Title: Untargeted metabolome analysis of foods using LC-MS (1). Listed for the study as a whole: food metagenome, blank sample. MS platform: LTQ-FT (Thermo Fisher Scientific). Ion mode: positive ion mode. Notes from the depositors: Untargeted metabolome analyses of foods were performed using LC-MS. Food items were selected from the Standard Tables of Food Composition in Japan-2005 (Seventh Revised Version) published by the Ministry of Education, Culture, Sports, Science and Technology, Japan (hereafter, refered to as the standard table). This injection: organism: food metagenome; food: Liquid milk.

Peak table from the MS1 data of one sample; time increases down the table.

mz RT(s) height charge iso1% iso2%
1002.363 2395 7.3e4 - - -
1137.900 2395 6.9e4 3 151 -
975.342 2395 5.5e4 1 58 -
1168.757 2395 4.6e4 3 124 -
1001.791 2395 4.4e4 1 36 -
877.068 2395 4.0e4 - - -
1137.733 2395 3.6e4 3 262 -
876.818 2395 3.5e4 2 66 -
854.052 2395 3.5e4 - - -
853.928 2395 3.1e4 - - -
877.195 2395 2.6e4 - - -
1002.652 2395 2.6e4 - - -
1002.221 2397 8.7e4 - - -
1017.062 2397 3.7e4 - - -
876.943 2397 3.3e4 - - -
878.167 2398 3.6e5 - - -
878.454 2398 2.0e5 - - -
768.397 2398 8.9e4 - - -
1023.860 2398 6.4e4 - - -
1228.835 2398 5.4e4 1 16 -
768.272 2398 4.5e4 2 129 -
344.255 2398 3.8e4 - - -
877.740 2398 3.8e4 - - -
853.675 2398 3.6e4 - - -
1017.206 2398 3.0e4 - - -
1104.868 2398 2.9e4 - - -
878.310 2400 3.2e5 - - -
878.024 2400 3.2e5 1 4 -
1024.027 2400 1.9e5 3 249 -
877.882 2400 1.5e5 1 20 -
878.597 2400 1.2e5 - - -
768.647 2400 1.0e5 - - -
768.522 2400 9.9e4 - - -
1229.036 2400 5.8e4 - - -
878.741 2400 5.7e4 - - -
768.899 2400 4.0e4 - - -
1229.436 2400 3.3e4 - - -
769.023 2400 2.7e4 - - -
1229.238 2402 4.9e4 - - -
1016.919 2402 3.1e4 - - -
